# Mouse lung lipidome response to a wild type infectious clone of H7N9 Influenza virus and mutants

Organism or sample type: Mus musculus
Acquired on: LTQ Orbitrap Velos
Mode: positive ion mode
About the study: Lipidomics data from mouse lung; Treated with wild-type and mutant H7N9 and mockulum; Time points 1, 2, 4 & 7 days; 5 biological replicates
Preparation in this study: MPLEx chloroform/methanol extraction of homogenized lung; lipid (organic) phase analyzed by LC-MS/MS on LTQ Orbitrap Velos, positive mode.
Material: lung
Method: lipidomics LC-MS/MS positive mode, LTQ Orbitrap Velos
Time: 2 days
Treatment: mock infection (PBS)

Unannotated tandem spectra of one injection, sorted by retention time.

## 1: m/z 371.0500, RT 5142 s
{128.9543,96 146.9970,72 194.9810,65 241.1590,79 255.1539,20 259.1505,287 283.1850,21 295.0168,37 311.0878,38 329.0492,370 352.2681,54 353.1812,129 354.2690,36 355.0894,999 355.8955,30}

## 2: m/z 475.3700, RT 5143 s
{141.0999,78 155.1384,67 169.1736,106 238.0705,65 239.1840,98 289.2056,182 303.1342,129 307.1574,130 317.1716,245 345.2725,73 363.1797,104 387.2744,146 401.2326,82 415.3568,102 417.4210,84 419.2635,999 439.3487,80 457.3886,543}

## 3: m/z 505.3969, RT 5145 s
{343.3029,83 391.2255,98 417.3423,80 421.2597,83 429.3846,78 431.3441,230 443.3847,81 445.3082,442 447.1327,414 448.0651,116 459.3098,90 460.2972,129 461.3143,103 469.5674,125 470.2904,88 487.2890,999 488.3416,362 496.9172,77}

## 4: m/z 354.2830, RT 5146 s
{103.0750,999 175.0537,629 337.2446,292}

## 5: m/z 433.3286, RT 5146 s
{98.9837,999 149.0224,337 208.9517,132 210.9486,153 238.9986,22}

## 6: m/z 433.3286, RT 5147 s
{85.1035,357 99.1040,170 127.0369,653 141.0305,677 148.9224,165 208.8961,63 210.9540,82 275.0378,999 289.0998,901 293.0959,327 307.1069,250 318.8465,81 320.8839,715 321.6970,66 322.8602,528 375.1647,60 415.3381,256 416.3002,80}

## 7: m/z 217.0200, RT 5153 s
{95.1300,49 119.1094,106 123.0900,51 135.1502,90 143.1743,116 147.1836,70 154.9949,362 157.0546,999 158.0424,95 161.0447,91 173.0745,755 173.9909,68 175.1203,285 176.0469,443 176.8468,59 189.1621,152 199.0703,701 200.1982,151}

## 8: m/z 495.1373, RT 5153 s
{217.0165,22 259.0633,999 327.0767,22 383.1382,117 439.2006,246}

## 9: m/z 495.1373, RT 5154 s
{259.0076,999 259.7708,24 435.3151,31 437.3861,22 439.2274,226 476.5008,34 477.4463,64}

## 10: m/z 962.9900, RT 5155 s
{623.4081,100 661.9162,65 663.6188,88 758.8353,123 773.9297,72 777.5715,68 847.4904,80 902.6304,81 904.2252,65 905.1245,260 926.9934,79 928.0399,127 931.5038,163 935.1353,87 940.5625,68 945.1814,568 946.0406,356 962.9790,999}

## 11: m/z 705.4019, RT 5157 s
{102.8674,34 123.0416,54 181.0828,70 184.0721,291 195.0991,47 259.0634,999 286.0936,27 387.1422,32 453.2076,53 469.3258,222 558.9233,32 579.3521,123}

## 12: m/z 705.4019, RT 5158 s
{258.9996,572 259.8165,24 469.3472,999 470.4686,24 573.3420,22 575.3292,55 579.3682,112 631.4712,57 643.6786,30 645.5566,128 647.3102,51 686.8318,40 687.5963,197 688.5892,41}

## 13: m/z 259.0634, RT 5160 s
{86.0871,70 111.1126,79 141.9894,112 149.1709,115 156.9620,301 175.1921,136 179.1995,77 185.1543,98 189.2183,131 199.1867,650 201.2069,99 213.2398,143 215.1107,111 216.9935,983 217.9419,130 227.1802,75 241.2357,999 242.1701,684}

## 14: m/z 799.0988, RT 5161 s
{411.1059,265 429.0753,220 605.0992,275 655.3788,194 657.6173,217 669.5863,200 711.7573,188 737.8123,203 739.0054,565 739.6456,999 740.6539,490 741.7435,241 755.6090,352 756.5691,221 763.6699,219 780.8418,867 781.7727,987 782.6661,192}

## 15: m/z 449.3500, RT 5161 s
{95.0851,39 97.1012,28 100.1117,35 109.1008,65 121.1004,35 123.0407,25 123.1158,44 149.0232,46 150.0253,37 318.6682,21 361.3028,26 389.2303,24 389.2664,21 396.2948,23 403.3717,25 431.3136,55 449.3566,999}

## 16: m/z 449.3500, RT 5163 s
{86.0995,121 99.0629,240 141.1008,819 142.1630,605 143.1098,157 289.0959,381 290.1027,934 291.1136,999 307.2515,121 308.1420,294 309.2015,414 361.3312,116 389.3583,288 391.3899,135 431.3611,975 432.2515,115 433.1596,122 449.3544,507}

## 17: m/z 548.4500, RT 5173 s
{305.2123,105 306.1411,141 387.2878,73 417.4793,123 418.3650,135 449.3929,387 463.2776,79 474.4062,94 475.5361,94 487.8368,106 488.4732,207 489.3992,94 490.4084,140 503.3703,116 504.5083,96 513.4244,127 530.4033,999 531.3865,759}

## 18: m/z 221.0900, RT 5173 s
{90.9519,11 102.9519,23 104.9676,56 116.9675,36 118.9831,527 132.9986,35 136.9937,14 160.9258,21 161.0297,392 179.0403,128 221.0866,999}

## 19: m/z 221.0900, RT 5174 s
{109.1389,75 118.8742,42 123.1075,88 125.1092,92 133.0628,119 137.0091,73 147.0363,50 149.0214,52 151.1537,59 161.0443,495 163.1427,234 165.0441,131 175.1696,193 176.1495,66 179.0888,233 193.1139,138 203.1152,999 204.1561,105}

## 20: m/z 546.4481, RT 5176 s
{356.1697,21 413.3357,21 446.2511,34 447.3884,999 461.2220,24 485.8559,27 486.6777,30 487.9474,27 488.6638,29 490.3714,24 511.3657,29 527.6190,22 528.4749,136 529.4862,299}

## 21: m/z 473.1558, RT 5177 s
{103.0747,193 116.9671,119 123.0407,67 137.0574,40 181.0817,55 195.0345,999 209.0769,45 211.0930,33 237.0814,340 253.1411,47 255.1173,64 267.1196,71 296.9398,113 313.1613,43 341.1583,54 361.1583,95 399.1972,56 417.2158,124}

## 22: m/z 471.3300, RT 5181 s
{209.0883,210 223.1124,149 235.1400,139 237.1224,179 265.1901,197 270.2940,200 271.3002,498 281.0924,233 283.1794,165 331.1737,294 339.2209,219 383.2526,347 397.1662,206 411.2840,372 413.3094,395 435.2889,136 453.4256,999 454.3736,382}

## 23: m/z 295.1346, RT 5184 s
{109.1427,35 123.1059,63 137.1108,42 149.0608,61 151.0961,32 179.1552,46 207.1783,64 221.1488,37 235.1678,165 237.1047,999 239.1615,42 249.2216,81 253.1801,85 259.2796,96 263.3141,37 267.2843,38 277.2273,815 278.2507,59}

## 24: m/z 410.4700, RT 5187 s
{100.0833,128 164.1429,59 209.1608,61 217.0016,999 239.2404,52 311.2545,53 323.2646,74 325.2055,81 336.2790,71 350.2770,305 351.2268,107 352.2463,121 365.3252,82 368.4452,61 369.2249,80 374.3727,123 392.2956,857 393.2760,546}

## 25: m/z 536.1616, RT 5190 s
{100.1117,43 147.0649,31 149.0440,559 167.0543,131 221.0829,125 223.0621,97 225.0414,42 239.0933,56 281.0496,775 299.0601,999 326.9638,58 341.0158,102 344.9744,228 359.0262,151 415.0344,444 417.8542,70 476.8674,88 503.1040,24}

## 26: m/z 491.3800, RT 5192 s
{255.2359,69 329.2883,63 333.2933,82 391.3993,70 392.4071,83 403.2502,201 417.4300,149 429.6666,55 431.2894,398 433.4102,179 435.0824,183 446.2934,48 447.5087,50 449.9973,146 455.2870,201 473.4117,999 474.3105,175 483.5204,45}

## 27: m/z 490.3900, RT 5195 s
{342.2793,66 391.2564,628 405.1424,197 409.2929,64 416.2094,89 427.3913,85 430.2386,159 431.2505,108 432.3398,141 433.5118,80 437.1476,73 445.2080,350 450.0671,180 454.5480,131 455.3075,241 472.2857,999 473.3611,793 474.2084,75}

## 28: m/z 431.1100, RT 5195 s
{98.9837,999 208.9516,398 210.9487,203 316.9237,47 318.9200,40 320.9174,76 343.0134,45 361.0238,58}

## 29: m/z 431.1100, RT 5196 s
{208.9251,135 209.8788,25 210.9885,72 237.0748,466 259.1338,25 318.9071,514 319.9308,43 320.9175,999 321.9612,54 341.0877,37 343.0659,216 357.2047,32 371.2552,80 373.2753,58 375.3325,23 412.4140,62 413.2835,152 414.3354,30}

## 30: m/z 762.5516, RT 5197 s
{100.1116,999 184.0721,613 185.0757,33 495.2623,76 551.3242,159 607.3868,107 663.4478,29}

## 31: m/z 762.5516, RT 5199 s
{184.0144,109 607.4882,97 663.5020,999 664.2935,47 702.5228,42 744.6792,91 745.7041,47}

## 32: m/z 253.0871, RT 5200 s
{100.1116,58 108.9259,730 109.1006,43 116.9675,81 123.0798,45 123.1160,29 126.9364,135 132.9621,236 149.1316,43 150.9725,50 168.9829,999 179.0668,53 195.0344,54 195.0991,58 211.0293,198 211.1519,38 217.1569,38 235.1636,31}

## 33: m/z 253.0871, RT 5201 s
{100.1230,27 123.0476,48 137.0313,24 139.0436,21 151.0346,29 165.1555,29 169.0360,64 175.0325,37 177.1411,23 179.1323,52 192.9663,218 195.1021,236 197.1212,60 207.1582,77 210.9912,999 217.1263,134 235.1815,642 236.1487,34}

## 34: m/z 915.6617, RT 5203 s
{469.3389,999 841.7922,24 855.8182,55 857.0337,33 857.7565,34 896.9346,27 897.8013,113 898.7147,37}

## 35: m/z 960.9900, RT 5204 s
{626.4672,163 630.5594,203 661.5769,329 663.7953,155 754.6365,145 756.6810,159 772.3014,148 845.3326,162 886.8645,274 897.8646,185 901.0681,279 902.8879,815 912.4799,167 918.1407,255 925.8958,611 942.9595,613 943.9796,999 946.1245,167}

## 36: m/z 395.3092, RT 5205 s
{109.1115,59 111.1528,60 123.1393,87 151.1890,106 165.1658,71 193.2138,83 251.1491,59 293.1630,62 307.2906,73 321.1960,63 333.3654,67 335.3439,248 337.2761,137 349.3426,53 351.3787,53 359.3414,215 377.3365,999 378.2584,140}

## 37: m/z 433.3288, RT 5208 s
{85.1207,307 99.0611,145 127.0524,580 141.0222,693 148.9391,202 210.8490,69 275.0886,965 289.0365,999 293.1132,317 307.1544,311 318.8875,121 320.8858,644 321.9119,51 322.8887,472 345.1779,45 373.3038,49 415.3104,221 416.2491,48}

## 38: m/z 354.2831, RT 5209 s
{103.0949,999 175.0744,706 337.2711,280}

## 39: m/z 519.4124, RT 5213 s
{255.1190,100 283.1812,98 313.2433,129 387.3063,137 420.3453,90 431.4284,144 445.2845,123 457.5091,68 459.4012,273 460.5174,71 461.3098,239 473.4854,99 474.5646,65 500.7008,123 501.4380,999 502.3885,212 503.2230,191 519.4099,799}

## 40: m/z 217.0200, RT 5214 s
{107.0331,49 115.0612,71 121.0767,110 134.9915,66 139.0984,47 147.1405,47 155.1385,484 156.1748,95 157.0312,776 157.9555,433 159.0152,142 161.1173,47 173.1462,575 175.9871,470 185.1909,84 187.2082,91 199.1571,999 200.0983,130}

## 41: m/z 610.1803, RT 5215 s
{100.1116,28 149.0439,168 167.0544,41 221.0828,262 225.0417,23 239.0933,150 266.9971,39 281.0494,136 283.2612,115 285.0079,291 299.0601,186 311.2938,21 344.9744,50 355.0676,999 400.9822,108 415.0343,96 418.9931,67}

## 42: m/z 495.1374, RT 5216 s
{259.0634,999 327.0768,23 383.1384,118 439.2006,232}

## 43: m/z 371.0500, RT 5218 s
{129.0091,78 146.9801,76 194.9736,61 241.0981,85 255.1349,21 259.1442,235 268.2639,33 294.9176,35 311.1934,40 313.1306,23 325.2439,20 328.9746,300 352.2948,46 353.1920,133 354.4372,40 355.0680,999}

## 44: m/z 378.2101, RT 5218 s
{97.0641,834 109.1007,552 111.0799,563 113.0585,464 123.0795,999 159.1391,451 164.1071,662 270.8154,502 318.2309,437 360.2084,548 360.2858,804 360.3383,437}

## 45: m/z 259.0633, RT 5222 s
{121.1541,91 156.8186,271 159.1245,74 163.0786,55 169.0028,45 170.9590,68 175.1493,101 177.1595,137 182.0606,74 199.0933,237 200.1399,46 201.1143,87 213.1087,163 217.0610,999 227.1864,56 240.1550,106 241.1818,931 242.2703,323}

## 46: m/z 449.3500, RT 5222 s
{100.1113,28 109.1004,36 123.0799,42 123.1162,49 149.0219,49 150.0261,43 151.1472,40 169.8907,24 177.1649,29 178.7800,28 220.1759,26 259.0074,24 335.1821,22 359.8329,22 389.2312,39 431.3207,62 441.5405,25 449.3557,999}

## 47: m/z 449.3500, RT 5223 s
{85.1039,236 86.1088,123 99.1039,239 141.1058,736 142.1112,651 143.0728,123 289.1795,339 290.1639,769 291.1335,999 307.2325,136 308.2783,313 309.3025,317 361.3600,99 389.2796,297 391.3626,122 413.3399,99 431.3643,829 433.1316,129}

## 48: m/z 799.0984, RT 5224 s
{428.9946,206 524.6210,164 605.2290,161 651.6464,157 669.5620,182 711.3059,209 725.6178,250 738.7123,360 739.7115,940 740.5737,386 741.5220,302 755.7026,242 756.5699,146 763.3794,207 765.3466,131 780.8071,518 781.7462,999 782.3801,140}

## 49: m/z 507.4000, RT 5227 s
{253.0866,44 321.2873,51 345.0840,56 389.4026,46 391.3818,43 395.2657,50 419.4193,140 433.2818,66 447.3708,336 448.3283,99 449.3647,165 450.0891,192 461.3761,215 462.3944,999 471.4779,141 488.3716,49 489.4627,941 490.4572,135}

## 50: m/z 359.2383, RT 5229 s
{123.0791,120 137.0565,195 197.1022,174 211.1460,136 213.1579,129 237.1688,153 245.2929,157 255.1609,160 271.2458,354 285.1826,203 299.2284,559 301.2750,245 313.3423,341 314.1788,132 316.9816,316 323.3906,139 341.2866,999 342.2589,924}

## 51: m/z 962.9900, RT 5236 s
{688.3926,181 769.1793,104 874.7610,149 888.8683,120 898.8674,119 900.8561,112 902.5995,170 903.5636,256 905.0498,599 905.9818,104 911.4352,100 918.5865,226 920.0228,147 927.1560,215 927.9410,429 935.0386,107 944.8491,999 945.8956,874}

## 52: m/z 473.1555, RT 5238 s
{103.0748,118 116.9672,175 123.0411,64 137.0565,30 181.0819,69 193.0827,36 195.0346,999 195.0973,58 197.0762,29 209.0761,44 217.0144,29 237.0812,334 255.1181,61 267.1173,91 296.9398,103 341.1568,62 361.1555,98 417.2155,143}

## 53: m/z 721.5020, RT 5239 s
{100.1120,105 101.0573,73 102.9470,62 123.0398,101 126.8826,70 133.0142,72 184.0721,999 186.8750,74 255.1188,89 309.9785,72 363.8851,61 468.4967,73 520.6503,79 584.2122,71}

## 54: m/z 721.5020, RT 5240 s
{184.0453,206 255.1851,159 469.3718,210 485.4735,188 489.5287,266 517.5378,204 527.2891,155 533.5016,208 535.2621,148 559.3635,152 589.3744,200 591.4229,198 647.4878,234 661.6301,518 663.0811,185 703.0929,477 703.8116,999 704.8099,162}

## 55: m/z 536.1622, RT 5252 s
{100.1116,37 147.0648,33 149.0441,547 167.0544,125 221.0830,121 223.0622,108 225.0418,42 239.0934,58 281.0497,767 299.0602,999 326.9639,65 341.0161,99 344.9745,229 355.0680,33 359.0269,145 415.0346,481 417.8546,82 476.8682,75}

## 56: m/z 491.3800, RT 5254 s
{123.1229,57 297.2037,53 309.2419,56 329.0224,77 391.3987,56 392.2946,65 403.3517,172 417.2727,83 429.4174,51 431.3548,350 433.3446,198 435.2701,101 449.9017,85 455.3568,128 456.3753,48 473.4081,999 474.3494,134 482.8365,78}

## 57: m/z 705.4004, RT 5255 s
{123.0404,136 156.2022,45 181.0819,157 184.0720,404 185.0765,71 195.1000,65 197.0762,64 246.2113,46 255.1181,88 259.0630,999 311.1799,70 327.0782,147 453.2187,162 469.3279,153 529.8053,57}

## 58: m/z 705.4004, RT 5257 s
{184.0734,29 259.0018,701 351.3352,29 469.3286,999 470.3270,34 515.4061,24 517.3605,30 573.4857,30 575.3400,38 579.4530,94 627.9001,24 631.6019,38 645.5253,106 647.5118,55 659.4963,33 669.5607,24 687.4885,269 688.6021,50}

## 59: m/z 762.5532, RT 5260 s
{100.1116,999 184.0721,571 495.2619,70 551.3243,147 607.3865,98 663.4503,28}

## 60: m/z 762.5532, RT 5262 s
{183.9608,133 505.1892,23 507.1393,20 607.4731,77 663.4521,999 664.0719,47 702.6715,27 744.6990,79 745.7866,53}

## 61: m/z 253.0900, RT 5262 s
{100.1116,48 108.9259,419 109.1004,27 116.9675,54 123.0800,23 123.1159,26 126.9363,105 132.9621,155 150.9724,47 168.9829,999 179.0669,41 195.0343,58 195.0991,38 211.0295,236 211.1511,23 217.1571,29 235.1286,21 235.1651,32}

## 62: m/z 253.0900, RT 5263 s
{59.0761,56 111.1300,40 123.0324,48 141.1187,27 151.1382,43 153.0549,35 168.9349,97 177.0844,49 178.9911,55 193.0140,164 194.9089,182 197.0429,31 207.1526,83 210.9302,999 217.1016,122 225.2408,35 235.1361,613 236.0700,37}

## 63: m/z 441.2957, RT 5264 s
{237.0858,212 251.1296,147 269.1830,300 283.1104,428 309.0721,296 311.2203,271 315.1911,280 329.1555,154 353.1803,230 367.2143,398 381.3177,491 383.2028,257 384.2016,142 395.4280,205 405.2177,169 422.4665,138 423.2946,999 424.3130,395}

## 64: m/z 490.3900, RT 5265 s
{270.1703,84 390.3396,124 391.2479,608 403.3816,96 416.2450,143 428.7394,92 430.3213,274 432.4144,155 433.3868,97 445.3550,403 448.4168,78 450.0402,117 454.4351,82 455.1794,222 472.2816,999 473.4201,701 481.3855,111 482.0378,74}

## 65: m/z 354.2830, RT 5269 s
{103.0568,999 175.0415,658 336.3929,85 337.2228,320}

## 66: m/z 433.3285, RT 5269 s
{98.9837,999 149.0225,335 208.9517,137 210.9489,159 212.9452,20 238.9970,22}

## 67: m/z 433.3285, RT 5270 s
{85.1004,310 99.1033,175 127.0659,563 141.0785,729 149.0088,170 208.9887,69 210.9769,85 275.1119,999 289.1058,995 293.1649,263 307.1620,288 318.9841,74 320.9302,749 322.9561,515 345.2726,59 373.2282,70 415.3911,207 416.2748,71}

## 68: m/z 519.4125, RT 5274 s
{195.0635,70 255.1205,110 313.1872,128 327.2291,95 371.1654,101 387.2244,86 403.3325,81 431.3477,116 445.2327,162 457.4729,95 459.4096,358 460.3558,81 461.3602,222 473.7792,109 483.4097,67 501.4305,999 502.3416,193 503.1865,83}

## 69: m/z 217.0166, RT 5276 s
{115.0817,38 129.0373,80 131.9492,39 143.1415,93 145.1659,31 147.1508,62 155.1876,439 157.0722,817 158.0411,219 159.1972,103 161.1223,129 173.1334,546 175.1609,205 176.0416,417 185.1738,68 189.1386,140 199.0887,999 200.1354,162}

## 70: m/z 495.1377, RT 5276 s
{217.0168,21 259.0635,999 327.0767,24 383.1385,111 439.2008,213}

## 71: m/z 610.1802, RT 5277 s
{100.1114,31 149.0439,173 167.0543,32 221.0829,273 225.0416,24 239.0932,143 266.9973,47 281.0493,152 283.2614,112 285.0078,305 299.0600,181 344.9742,43 355.0677,999 400.9821,119 415.0345,96 418.9931,64}

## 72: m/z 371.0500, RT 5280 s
{128.9537,70 147.0542,67 195.0032,63 241.1616,79 259.1207,230 268.2697,26 295.0183,26 311.1199,55 328.9907,314 353.1949,123 354.9897,999 355.7050,50}

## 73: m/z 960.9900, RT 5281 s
{587.3284,75 642.7737,54 741.9299,67 756.7826,125 767.0720,82 815.6884,59 817.1427,57 830.6777,71 886.6000,129 900.9355,185 901.8856,75 903.0077,321 925.3275,110 926.0592,128 929.0811,110 942.8525,348 943.8954,999 944.7622,133}

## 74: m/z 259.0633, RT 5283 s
{101.1043,64 135.1111,80 137.1649,70 156.9435,597 158.0403,62 177.1908,130 185.0864,64 189.1623,185 199.1082,509 201.1486,154 203.1389,259 212.0861,129 213.1622,94 217.0374,999 223.1479,95 240.2260,182 241.0472,675 242.1778,564}
